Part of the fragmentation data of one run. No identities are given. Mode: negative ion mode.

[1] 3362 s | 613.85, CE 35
259.02:11 361.16:9 371.13:23 518.33:8 539.12:24 541.15:8 542.21:11 546.48:7 550.69:16 551.38:16 555.56:10 567.33:16 568.13:8 569.48:29 574.52:8 578.18:19 588.50:17 595.74:100

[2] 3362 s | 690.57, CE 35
452.64:13 458.90:19 554.24:15 594.04:38 597.92:17 602.55:11 610.11:13 610.73:19 622.31:60 627.27:36 644.17:31 644.94:76 646.99:20 654.50:51 663.38:71 671.47:12 672.55:100 690.66:14

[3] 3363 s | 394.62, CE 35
265.08:15 290.93:23 299.35:27 311.13:24 348.04:53 349.22:53 350.39:19 351.32:48 353.40:15 355.98:31 357.42:68 358.17:100 359.35:34 360.15:21 365.05:22 376.11:22 377.06:71 379.09:15

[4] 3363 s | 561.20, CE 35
226.96:16 379.98:13 387.25:21 396.17:28 398.99:14 462.00:20 465.22:12 487.79:34 498.49:12 503.84:11 515.19:51 516.08:21 519.14:17 523.20:27 541.16:15 542.74:100 543.73:13 551.91:13

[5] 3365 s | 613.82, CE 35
270.13:30 385.37:24 426.80:38 428.29:34 451.04:28 465.42:17 533.03:30 548.98:59 554.16:51 567.16:42 569.78:58 587.13:100 590.26:82 594.08:41 595.13:85 595.93:80 596.55:68 604.77:21

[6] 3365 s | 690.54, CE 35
490.13:60 499.18:53 505.27:20 572.32:35 581.05:18 601.09:77 601.98:41 618.81:29 623.14:22 633.56:40 643.96:70 644.97:69 653.28:99 654.70:56 663.46:30 672.24:39 672.98:46 676.17:100

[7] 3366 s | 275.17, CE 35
231.10:3 257.12:100 259.10:3

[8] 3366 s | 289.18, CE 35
245.13:3 253.30:3 254.12:2 260.95:2 261.82:4 269.54:2 271.29:100

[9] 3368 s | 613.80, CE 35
333.17:56 346.43:19 419.35:42 457.04:22 463.09:21 465.24:36 505.40:15 524.17:17 551.50:22 553.39:21 568.01:69 569.32:33 570.02:19 572.47:100 577.57:40 594.92:39 595.88:39 604.06:45

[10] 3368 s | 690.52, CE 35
265.08:42 434.16:26 489.69:82 520.06:57 558.95:89 594.41:72 597.83:27 601.78:100 610.49:62 617.61:26 630.08:26 644.72:32 645.82:75 653.97:56 671.89:89 674.13:31 682.61:77 690.66:41

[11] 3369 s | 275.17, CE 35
230.68:3 257.23:100

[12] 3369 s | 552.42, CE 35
203.98:25 220.13:18 221.84:27 357.99:19 412.63:19 442.22:23 444.37:22 456.27:100 468.95:16 477.91:24 498.10:34 505.90:98 506.88:33 510.93:36 516.17:31 533.93:65 534.70:34 542.88:44

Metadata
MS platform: LTQ-FT (Thermo Fisher Scientific)
This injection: blank injection
Study: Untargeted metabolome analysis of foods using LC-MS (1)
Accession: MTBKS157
